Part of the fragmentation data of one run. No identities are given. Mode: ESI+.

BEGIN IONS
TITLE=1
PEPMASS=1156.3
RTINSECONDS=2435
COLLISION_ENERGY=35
409.2 288
433.2 280
535.2 353
577.0 776
579.1 719
698.5 272
866.6 449
867.2 999
985.2 492
1003.0 644
END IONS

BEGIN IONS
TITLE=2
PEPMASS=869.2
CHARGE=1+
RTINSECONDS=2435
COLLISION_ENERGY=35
288.6 262
410.6 219
453.2 249
536.1 349
577.3 811
578.2 999
579.0 969
581.1 446
699.2 490
717.0 586
END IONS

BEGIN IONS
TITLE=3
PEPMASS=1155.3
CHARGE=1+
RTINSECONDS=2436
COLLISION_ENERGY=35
409.0 430
577.0 999
578.0 323
695.4 487
865.0 518
866.0 416
867.2 466
1002.1 355
1134.7 336
1136.1 639
END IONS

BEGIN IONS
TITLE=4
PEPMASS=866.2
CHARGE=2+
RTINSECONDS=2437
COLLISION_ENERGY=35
289.0 374
576.6 366
577.3 999
578.1 427
695.1 499
696.3 692
697.2 429
713.1 401
847.5 414
853.9 394
END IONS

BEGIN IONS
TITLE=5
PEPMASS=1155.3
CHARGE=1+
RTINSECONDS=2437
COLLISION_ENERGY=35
407.2 253
409.1 290
517.0 258
535.2 302
577.1 999
579.1 899
864.8 379
866.9 929
985.2 381
1003.1 514
END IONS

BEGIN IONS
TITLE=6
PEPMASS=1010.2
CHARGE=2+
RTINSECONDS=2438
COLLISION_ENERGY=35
577.0 442
856.3 330
992.6 260
1153.1 382
1271.4 238
1440.8 824
1443.1 999
1485.1 219
1695.4 222
1731.1 607
END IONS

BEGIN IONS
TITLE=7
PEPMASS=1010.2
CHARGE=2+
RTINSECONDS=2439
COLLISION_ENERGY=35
409.3 569
577.2 502
864.8 999
1026.8 549
1152.9 936
1155.0 510
1279.0 589
1440.7 820
1443.0 638
1730.9 623
END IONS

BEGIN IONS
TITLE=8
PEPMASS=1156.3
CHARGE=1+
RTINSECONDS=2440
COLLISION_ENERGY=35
407.2 199
409.2 359
577.0 916
578.2 332
579.2 999
715.2 345
847.2 185
866.8 535
985.3 324
1003.2 210
END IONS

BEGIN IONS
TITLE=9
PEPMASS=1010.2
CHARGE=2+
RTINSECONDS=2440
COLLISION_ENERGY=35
879.4 448
976.3 999
1420.3 129
1530.7 591
END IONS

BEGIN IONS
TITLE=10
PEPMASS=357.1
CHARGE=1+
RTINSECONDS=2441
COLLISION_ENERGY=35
177.0 999
195.1 101
311.2 43
338.4 88
339.0 664
END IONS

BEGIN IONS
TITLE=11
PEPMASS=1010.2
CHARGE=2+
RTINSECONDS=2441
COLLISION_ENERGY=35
579.0 192
885.7 125
1153.1 133
1154.0 204
1156.1 277
1443.2 406
1444.0 270
1730.1 150
1731.0 129
1732.2 999
END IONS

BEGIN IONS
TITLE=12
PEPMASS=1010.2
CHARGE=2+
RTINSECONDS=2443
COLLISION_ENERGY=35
577.1 970
695.3 599
864.9 552
934.0 590
942.8 672
1152.7 561
1315.3 591
1440.9 799
1730.6 999
1731.4 580
END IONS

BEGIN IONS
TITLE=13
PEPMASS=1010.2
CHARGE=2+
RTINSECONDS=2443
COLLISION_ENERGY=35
345.3 129
382.2 46
622.4 117
836.5 999
860.4 514
931.5 453
1215.4 459
1649.4 239
END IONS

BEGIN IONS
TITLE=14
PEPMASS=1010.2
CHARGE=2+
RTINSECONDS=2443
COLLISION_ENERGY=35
577.1 355
934.6 432
947.8 318
1154.1 679
1284.9 205
1440.7 237
1441.9 293
1443.9 335
1730.2 261
1732.2 999
END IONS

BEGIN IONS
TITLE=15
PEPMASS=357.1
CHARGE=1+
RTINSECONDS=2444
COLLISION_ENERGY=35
177.0 999
195.1 148
310.9 44
338.5 158
339.2 516
END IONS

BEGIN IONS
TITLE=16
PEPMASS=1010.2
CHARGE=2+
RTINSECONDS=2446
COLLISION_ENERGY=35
884.4 272
886.3 999
1038.4 267
1578.4 640
END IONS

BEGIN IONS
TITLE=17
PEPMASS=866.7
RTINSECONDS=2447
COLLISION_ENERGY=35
289.1 367
425.1 220
518.2 213
577.1 999
578.1 609
696.2 660
712.9 311
722.4 222
781.1 470
848.4 195
END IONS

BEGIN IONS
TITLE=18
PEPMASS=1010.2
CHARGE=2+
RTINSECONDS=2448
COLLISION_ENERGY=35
721.4 260
864.9 267
965.3 214
966.0 193
1018.9 282
1153.4 354
1155.9 562
1442.0 524
1731.9 999
1774.2 283
END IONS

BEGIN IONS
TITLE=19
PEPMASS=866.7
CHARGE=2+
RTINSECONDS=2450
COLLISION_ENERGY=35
577.1 646
578.1 257
589.3 148
696.1 221
714.2 253
1153.0 172
1154.8 192
1440.4 224
1441.1 999
1443.0 329
END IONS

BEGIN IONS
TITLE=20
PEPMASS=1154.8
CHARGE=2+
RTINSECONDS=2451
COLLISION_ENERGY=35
577.2 329
578.1 290
806.1 226
865.4 606
866.2 743
966.2 159
984.5 258
1002.2 999
1078.2 316
1118.3 305
END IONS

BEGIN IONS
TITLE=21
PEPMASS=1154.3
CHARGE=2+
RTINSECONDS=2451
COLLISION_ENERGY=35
557.1 284
577.1 847
739.5 429
740.3 408
847.1 522
857.4 421
961.3 434
983.3 635
984.3 999
1001.2 334
END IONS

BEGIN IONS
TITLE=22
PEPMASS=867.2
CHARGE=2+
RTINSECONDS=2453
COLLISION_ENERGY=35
407.0 169
409.2 223
425.0 291
559.2 158
577.0 999
579.2 396
1152.9 157
1440.6 263
1441.5 356
1442.3 185
END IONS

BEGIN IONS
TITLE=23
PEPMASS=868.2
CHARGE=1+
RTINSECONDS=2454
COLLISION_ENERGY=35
407.2 235
409.1 360
425.0 381
535.1 231
577.0 999
578.0 342
579.1 668
697.2 247
715.1 423
716.1 204
END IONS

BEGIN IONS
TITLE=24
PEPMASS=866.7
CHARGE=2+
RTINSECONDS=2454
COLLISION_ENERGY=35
410.2 146
576.9 498
578.1 311
713.1 159
714.3 228
781.1 146
1153.1 155
1155.1 166
1441.0 999
1442.9 185
END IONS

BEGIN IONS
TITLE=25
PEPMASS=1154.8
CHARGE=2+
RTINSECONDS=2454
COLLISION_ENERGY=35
415.4 628
577.0 999
697.2 514
866.2 962
867.0 520
984.3 608
996.2 480
1002.4 722
1441.0 920
1867.3 461
END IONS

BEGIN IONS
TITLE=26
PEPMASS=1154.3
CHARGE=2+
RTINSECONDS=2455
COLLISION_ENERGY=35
438.4 443
517.2 417
577.0 734
678.4 729
681.2 421
696.1 391
865.2 999
992.3 391
1001.7 408
1135.2 712
END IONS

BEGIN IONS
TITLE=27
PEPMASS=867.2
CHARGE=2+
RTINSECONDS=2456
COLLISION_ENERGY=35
409.1 331
576.5 321
577.1 999
578.2 310
579.2 595
697.0 333
715.2 308
1153.0 242
1441.0 685
1442.0 241
END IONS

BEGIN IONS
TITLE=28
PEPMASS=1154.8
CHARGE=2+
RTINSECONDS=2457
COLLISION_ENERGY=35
407.3 413
409.4 841
558.9 363
577.2 999
578.2 571
579.3 379
866.1 464
866.9 459
1015.1 330
1137.4 310
END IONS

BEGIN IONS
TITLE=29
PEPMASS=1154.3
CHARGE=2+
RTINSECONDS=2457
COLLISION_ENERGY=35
410.0 500
436.1 569
575.3 999
823.3 721
832.4 478
844.7 584
865.5 565
873.3 588
965.5 404
985.3 568
END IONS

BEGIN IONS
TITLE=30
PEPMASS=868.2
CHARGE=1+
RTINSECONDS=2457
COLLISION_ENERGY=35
287.1 190
409.4 284
535.2 212
577.0 999
578.0 430
579.0 467
580.1 300
698.4 195
715.1 219
716.1 232
END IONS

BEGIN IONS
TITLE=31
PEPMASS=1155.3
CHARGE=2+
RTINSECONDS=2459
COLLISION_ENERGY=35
379.3 602
577.1 999
578.5 334
579.3 345
715.1 246
866.4 372
985.1 412
1029.9 253
1440.8 452
1713.1 328
END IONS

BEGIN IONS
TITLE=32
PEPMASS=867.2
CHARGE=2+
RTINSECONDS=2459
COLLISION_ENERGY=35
289.1 196
409.2 345
517.3 193
576.5 268
577.2 999
578.3 211
579.1 310
697.1 208
715.3 407
1441.0 300
END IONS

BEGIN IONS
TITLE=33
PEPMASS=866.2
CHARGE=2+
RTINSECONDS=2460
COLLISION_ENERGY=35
571.8 436
576.2 396
577.0 918
578.1 809
678.3 540
695.2 740
696.4 573
713.1 999
714.0 542
739.1 753
END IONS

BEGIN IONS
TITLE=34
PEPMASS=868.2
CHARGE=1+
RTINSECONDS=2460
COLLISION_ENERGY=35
409.0 183
425.1 205
427.3 210
577.0 999
578.1 603
579.1 596
580.1 260
715.5 476
822.7 195
850.1 180
END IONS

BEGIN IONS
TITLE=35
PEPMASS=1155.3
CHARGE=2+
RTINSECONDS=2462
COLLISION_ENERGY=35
379.2 254
407.2 285
433.2 353
576.9 999
865.2 286
907.8 338
1002.4 436
1567.4 393
1659.2 275
1729.0 310
END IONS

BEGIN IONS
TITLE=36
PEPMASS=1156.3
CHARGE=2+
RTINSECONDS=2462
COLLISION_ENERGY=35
449.4 154
535.1 158
577.0 999
579.1 411
579.9 160
741.0 238
867.2 548
985.2 144
985.9 188
1003.3 185
END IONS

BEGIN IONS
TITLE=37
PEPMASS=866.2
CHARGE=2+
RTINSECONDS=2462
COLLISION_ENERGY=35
247.1 315
409.8 388
425.1 416
449.2 347
559.3 887
577.0 999
620.0 381
678.2 553
695.1 320
848.0 849
END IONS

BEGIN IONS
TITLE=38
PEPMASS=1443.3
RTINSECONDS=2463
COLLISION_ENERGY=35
409.0 403
577.3 999
865.0 439
865.9 775
966.4 497
1001.6 604
1154.1 486
1290.6 604
1316.2 648
1424.1 567
END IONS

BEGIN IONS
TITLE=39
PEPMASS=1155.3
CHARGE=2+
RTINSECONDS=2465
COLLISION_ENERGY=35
408.6 532
577.2 676
578.4 504
865.3 718
866.3 999
985.3 939
1002.0 686
1117.9 524
1440.9 979
1604.5 414
END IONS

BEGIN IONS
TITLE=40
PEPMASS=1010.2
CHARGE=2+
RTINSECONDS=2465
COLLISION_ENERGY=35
561.3 230
577.1 588
578.9 266
864.9 431
947.1 792
985.4 379
1153.0 449
1441.3 999
1484.9 230
1731.0 238
END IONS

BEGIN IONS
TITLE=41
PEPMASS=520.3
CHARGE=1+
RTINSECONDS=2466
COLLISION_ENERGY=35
503.3 999
END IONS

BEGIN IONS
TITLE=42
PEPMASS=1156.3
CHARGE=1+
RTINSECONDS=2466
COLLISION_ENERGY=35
409.0 429
535.1 389
577.0 744
579.2 615
865.0 275
866.1 697
867.3 999
985.3 313
1003.1 528
1092.1 395
END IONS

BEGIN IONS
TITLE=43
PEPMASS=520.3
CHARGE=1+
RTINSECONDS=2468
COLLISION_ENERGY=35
503.3 999
END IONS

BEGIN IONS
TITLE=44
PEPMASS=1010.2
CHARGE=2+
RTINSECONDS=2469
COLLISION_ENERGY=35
720.8 480
726.8 478
865.3 470
966.0 554
1146.9 522
1153.0 910
1440.9 999
1442.7 690
1485.4 460
1731.2 583
END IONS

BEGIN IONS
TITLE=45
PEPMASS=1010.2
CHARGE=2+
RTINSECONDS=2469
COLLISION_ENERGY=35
559.2 704
573.3 250
781.4 914
881.3 999
949.6 287
1442.1 595
1586.3 941
END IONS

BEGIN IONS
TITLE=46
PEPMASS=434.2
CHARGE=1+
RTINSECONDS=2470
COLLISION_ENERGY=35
132.9 149
171.1 109
189.0 280
201.0 235
219.0 224
254.8 762
258.9 542
285.0 754
295.0 999
416.2 140
END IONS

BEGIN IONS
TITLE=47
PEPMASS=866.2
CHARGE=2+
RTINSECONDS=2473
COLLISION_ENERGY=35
535.2 191
559.2 210
577.0 999
695.1 204
698.4 312
713.3 313
714.1 280
790.3 403
848.1 202
1440.9 187
END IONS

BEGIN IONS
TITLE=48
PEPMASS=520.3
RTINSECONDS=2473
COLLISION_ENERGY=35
503.3 999
END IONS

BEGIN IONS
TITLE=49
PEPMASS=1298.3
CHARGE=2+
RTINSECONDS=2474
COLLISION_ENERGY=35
495.2 296
842.3 765
937.0 242
1213.3 259
1729.2 999
END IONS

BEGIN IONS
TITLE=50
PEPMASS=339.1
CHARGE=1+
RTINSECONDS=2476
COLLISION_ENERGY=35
146.9 999
END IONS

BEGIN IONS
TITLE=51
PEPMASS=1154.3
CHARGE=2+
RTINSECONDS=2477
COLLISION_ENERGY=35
577.2 519
578.0 381
678.2 350
847.0 411
865.3 514
866.1 999
959.5 507
984.1 370
1001.0 295
1002.2 402
END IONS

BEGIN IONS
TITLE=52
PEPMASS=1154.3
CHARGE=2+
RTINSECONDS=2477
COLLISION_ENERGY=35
576.1 456
577.5 519
578.2 869
618.9 477
803.6 488
832.4 432
863.5 999
875.6 853
1035.2 369
1297.8 593
END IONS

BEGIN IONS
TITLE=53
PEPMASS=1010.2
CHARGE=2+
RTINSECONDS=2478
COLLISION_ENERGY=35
330.4 221
409.4 216
478.5 344
857.3 324
1153.1 229
1155.3 425
1197.2 249
1440.8 999
1728.3 162
1730.6 188
END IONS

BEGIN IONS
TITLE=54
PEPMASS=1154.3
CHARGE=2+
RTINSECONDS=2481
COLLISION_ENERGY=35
577.1 883
578.2 492
578.9 544
866.1 862
925.2 480
991.7 647
1000.3 999
1002.2 634
1136.5 499
1311.8 551
END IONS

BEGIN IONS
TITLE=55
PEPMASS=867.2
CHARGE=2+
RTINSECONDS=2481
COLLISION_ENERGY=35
409.3 362
451.2 248
535.2 255
577.0 999
579.3 390
589.1 217
699.2 243
715.2 374
741.2 311
1153.2 280
END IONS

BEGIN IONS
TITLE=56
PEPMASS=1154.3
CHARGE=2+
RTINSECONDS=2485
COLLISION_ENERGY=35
577.9 771
695.4 546
711.2 699
866.0 745
984.1 903
992.2 659
1002.0 999
1009.1 931
1314.8 843
1441.3 835
END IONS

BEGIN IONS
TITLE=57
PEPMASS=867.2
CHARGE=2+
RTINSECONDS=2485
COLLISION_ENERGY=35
409.2 370
425.2 407
435.1 390
559.1 399
577.1 999
578.7 854
579.3 631
589.3 367
697.2 642
715.1 791
END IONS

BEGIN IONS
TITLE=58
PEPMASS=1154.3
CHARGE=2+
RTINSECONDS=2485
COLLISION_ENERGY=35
409.9 518
577.3 411
711.1 422
823.2 999
857.5 407
865.1 443
965.1 439
985.0 379
1118.0 565
1577.3 358
END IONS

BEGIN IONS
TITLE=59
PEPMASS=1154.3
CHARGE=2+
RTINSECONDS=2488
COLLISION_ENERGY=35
407.0 229
576.8 528
577.7 304
833.3 999
865.3 447
866.0 310
876.3 322
1136.8 315
1291.3 526
1441.3 432
END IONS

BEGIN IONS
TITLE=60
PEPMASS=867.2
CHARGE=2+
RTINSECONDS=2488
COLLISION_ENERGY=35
409.2 290
535.2 207
571.3 189
577.0 999
579.1 792
580.2 193
697.0 439
1154.1 184
1155.0 187
1443.7 252
END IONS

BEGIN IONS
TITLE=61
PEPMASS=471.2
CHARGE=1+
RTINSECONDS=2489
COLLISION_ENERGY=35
146.8 755
244.3 559
308.8 999
324.0 617
325.0 435
387.2 474
410.4 394
425.3 629
435.2 450
453.4 944
END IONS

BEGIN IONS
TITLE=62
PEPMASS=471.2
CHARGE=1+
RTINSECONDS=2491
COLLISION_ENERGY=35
307.1 215
309.1 999
314.9 214
324.8 587
325.9 235
369.3 434
401.5 444
409.5 270
453.1 737
454.3 547
END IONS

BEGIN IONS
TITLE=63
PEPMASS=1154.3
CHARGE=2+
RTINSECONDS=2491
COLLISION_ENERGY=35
576.3 453
578.2 492
718.4 547
859.2 784
866.2 999
965.8 641
992.7 501
1009.6 496
1136.6 899
1730.5 470
END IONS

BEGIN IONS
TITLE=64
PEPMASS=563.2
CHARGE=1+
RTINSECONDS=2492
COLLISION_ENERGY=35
231.0 384
273.1 261
285.2 417
291.0 833
393.2 707
395.1 242
409.2 140
411.1 999
427.1 317
545.0 143
END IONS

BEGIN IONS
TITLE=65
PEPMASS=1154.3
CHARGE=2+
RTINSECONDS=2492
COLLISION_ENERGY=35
409.4 320
535.4 278
551.4 298
577.0 999
638.4 745
693.3 479
801.3 308
875.6 284
1135.3 444
1156.0 332
END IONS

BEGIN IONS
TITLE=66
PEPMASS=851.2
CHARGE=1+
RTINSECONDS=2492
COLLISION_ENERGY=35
391.3 195
393.2 298
409.0 398
421.0 195
543.2 198
561.2 999
563.2 290
579.1 324
681.0 290
699.1 262
END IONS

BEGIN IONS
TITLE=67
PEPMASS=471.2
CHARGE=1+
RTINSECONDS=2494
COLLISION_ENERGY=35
146.9 204
189.0 105
279.2 137
287.2 160
309.1 999
319.4 219
417.4 103
428.3 149
453.4 412
454.2 527
END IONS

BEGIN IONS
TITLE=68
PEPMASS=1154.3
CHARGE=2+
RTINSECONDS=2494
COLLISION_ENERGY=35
449.8 746
578.3 999
909.0 971
934.0 631
1078.3 846
1110.8 830
1441.6 846
1580.2 706
1732.3 622
1892.3 749
END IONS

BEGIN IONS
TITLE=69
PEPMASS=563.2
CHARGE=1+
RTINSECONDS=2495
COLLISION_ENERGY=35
231.0 288
273.0 229
285.1 361
291.0 654
393.2 608
395.1 274
409.3 123
411.1 999
427.1 258
545.0 152
END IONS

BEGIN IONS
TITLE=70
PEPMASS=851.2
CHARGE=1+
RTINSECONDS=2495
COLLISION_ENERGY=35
393.2 273
409.3 190
519.2 179
543.2 188
561.0 999
562.9 152
579.0 298
681.2 283
683.2 218
832.9 230
END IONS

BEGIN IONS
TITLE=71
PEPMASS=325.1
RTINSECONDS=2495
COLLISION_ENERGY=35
268.1 999
269.2 193
288.9 67
END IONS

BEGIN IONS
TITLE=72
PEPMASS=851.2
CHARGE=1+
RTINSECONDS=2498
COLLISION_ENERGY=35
291.1 105
393.2 218
409.0 100
543.2 129
561.0 999
563.2 122
579.1 235
681.2 254
699.0 117
715.3 144
END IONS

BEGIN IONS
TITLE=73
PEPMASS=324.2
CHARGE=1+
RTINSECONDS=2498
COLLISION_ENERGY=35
268.1 999
END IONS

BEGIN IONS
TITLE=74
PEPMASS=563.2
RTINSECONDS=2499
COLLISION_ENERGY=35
231.0 323
273.1 275
285.1 345
291.1 910
393.2 816
395.2 255
409.2 156
411.0 999
427.2 366
437.1 174
END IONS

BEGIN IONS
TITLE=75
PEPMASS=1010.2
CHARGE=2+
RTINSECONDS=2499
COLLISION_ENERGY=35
347.2 72
579.2 701
645.4 667
731.4 80
978.5 999
1272.5 496
1316.0 95
END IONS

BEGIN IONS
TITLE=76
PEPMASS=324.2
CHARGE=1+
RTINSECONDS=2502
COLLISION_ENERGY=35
268.1 999
END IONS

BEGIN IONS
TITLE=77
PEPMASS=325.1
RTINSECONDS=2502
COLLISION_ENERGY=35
268.1 999
269.2 181
288.8 92
END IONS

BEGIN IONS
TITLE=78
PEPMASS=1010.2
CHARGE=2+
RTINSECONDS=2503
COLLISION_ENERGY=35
335.3 93
425.4 181
539.2 84
863.6 800
955.6 418
1152.6 465
1396.7 116
1404.9 999
1471.6 132
END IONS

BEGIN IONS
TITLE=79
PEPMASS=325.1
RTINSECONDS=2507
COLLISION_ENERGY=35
268.1 999
269.1 182
289.0 66
END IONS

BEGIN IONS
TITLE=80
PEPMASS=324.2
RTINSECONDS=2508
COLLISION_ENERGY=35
268.1 999
END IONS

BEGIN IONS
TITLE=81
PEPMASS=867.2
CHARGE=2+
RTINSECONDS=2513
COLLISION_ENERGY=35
425.1 347
435.1 283
559.2 323
577.1 999
579.0 196
589.0 198
697.3 293
714.9 347
848.9 470
1155.1 213
END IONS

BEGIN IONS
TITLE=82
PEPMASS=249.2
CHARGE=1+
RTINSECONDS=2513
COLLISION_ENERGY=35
114.9 291
116.9 124
172.9 999
175.0 115
231.0 172
END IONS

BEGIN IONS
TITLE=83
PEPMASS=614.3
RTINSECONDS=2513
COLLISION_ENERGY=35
192.9 999
218.1 128
233.0 359
263.1 245
281.0 334
331.3 189
399.2 201
417.2 227
485.4 110
596.4 122
END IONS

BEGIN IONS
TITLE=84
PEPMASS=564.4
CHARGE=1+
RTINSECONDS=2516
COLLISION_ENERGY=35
547.3 999
END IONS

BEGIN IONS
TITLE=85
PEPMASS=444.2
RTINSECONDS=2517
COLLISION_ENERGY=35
144.9 315
162.8 240
264.3 178
264.9 999
282.4 102
312.2 101
325.0 482
425.9 146
426.8 107
432.9 92
END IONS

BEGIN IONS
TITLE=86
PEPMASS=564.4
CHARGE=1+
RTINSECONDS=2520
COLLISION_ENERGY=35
547.3 999
END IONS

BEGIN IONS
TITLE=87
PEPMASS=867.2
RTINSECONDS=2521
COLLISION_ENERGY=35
300.9 162
397.3 161
407.1 183
426.9 199
577.0 999
578.9 303
624.9 151
714.3 174
715.1 377
723.4 155
END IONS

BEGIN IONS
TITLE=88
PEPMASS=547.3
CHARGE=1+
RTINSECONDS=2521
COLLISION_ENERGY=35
177.0 781
220.8 487
265.2 678
309.2 999
385.3 578
415.3 281
441.2 281
459.4 423
503.1 617
529.3 380
END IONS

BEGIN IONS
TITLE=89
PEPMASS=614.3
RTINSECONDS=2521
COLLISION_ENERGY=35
193.0 999
233.1 195
263.1 133
280.7 213
305.2 107
371.1 170
443.8 131
583.3 195
596.1 274
605.2 550
END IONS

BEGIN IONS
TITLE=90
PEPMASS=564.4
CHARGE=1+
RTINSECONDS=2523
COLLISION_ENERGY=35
547.2 999
END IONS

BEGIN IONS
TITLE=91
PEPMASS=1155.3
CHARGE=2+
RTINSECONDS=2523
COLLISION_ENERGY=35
409.1 952
449.3 136
729.3 826
735.3 999
801.0 250
805.1 502
850.1 908
867.1 465
962.0 697
985.0 367
END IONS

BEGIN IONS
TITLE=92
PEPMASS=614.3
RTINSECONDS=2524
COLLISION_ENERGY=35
193.0 999
233.3 471
281.1 491
446.4 396
568.8 329
572.9 298
592.2 718
596.4 558
605.0 300
605.9 326
END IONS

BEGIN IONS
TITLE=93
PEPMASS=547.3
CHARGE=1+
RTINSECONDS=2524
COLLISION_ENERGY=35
177.0 600
221.1 477
265.1 405
309.2 779
353.1 296
385.3 737
415.4 448
459.4 698
503.3 999
528.8 396
END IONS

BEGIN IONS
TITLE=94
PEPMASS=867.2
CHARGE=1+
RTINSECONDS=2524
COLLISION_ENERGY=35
407.3 171
425.0 208
577.0 837
578.2 999
579.1 325
580.1 204
697.3 228
837.5 292
849.2 242
850.8 170
END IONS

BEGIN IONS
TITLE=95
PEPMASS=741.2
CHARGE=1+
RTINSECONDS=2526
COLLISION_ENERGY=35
247.2 228
341.0 196
433.2 193
450.6 228
451.2 999
571.1 398
589.1 852
665.8 160
723.1 456
729.9 211
END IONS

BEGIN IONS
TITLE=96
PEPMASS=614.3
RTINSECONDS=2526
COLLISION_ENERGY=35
251.0 922
281.1 829
312.1 705
331.6 509
453.3 682
538.6 509
555.5 999
573.1 584
589.2 973
597.2 728
END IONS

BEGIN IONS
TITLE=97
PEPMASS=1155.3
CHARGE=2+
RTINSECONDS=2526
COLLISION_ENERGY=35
419.2 636
619.3 711
713.2 441
738.9 677
805.9 415
895.7 999
909.2 570
922.3 675
985.3 954
992.4 516
END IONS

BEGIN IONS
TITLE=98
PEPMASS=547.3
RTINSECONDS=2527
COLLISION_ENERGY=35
176.9 547
221.0 229
309.3 999
353.2 235
371.2 238
385.3 708
415.4 403
459.4 359
503.3 363
529.2 232
END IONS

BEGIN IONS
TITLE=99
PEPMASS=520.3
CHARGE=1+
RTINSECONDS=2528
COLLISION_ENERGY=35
173.1 470
175.1 499
191.1 993
305.0 237
323.1 398
353.2 578
371.3 188
467.3 273
485.2 999
503.3 317
END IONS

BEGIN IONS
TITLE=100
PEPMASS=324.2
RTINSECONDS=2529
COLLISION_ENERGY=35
268.1 999
END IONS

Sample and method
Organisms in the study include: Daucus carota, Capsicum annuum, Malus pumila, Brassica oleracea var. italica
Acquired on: LTQ-FT (Thermo Fisher Scientific)
Sample: organism: Malus pumila; isolate: KDRI2022_SE62_KP001; tissue: fruit
Dataset: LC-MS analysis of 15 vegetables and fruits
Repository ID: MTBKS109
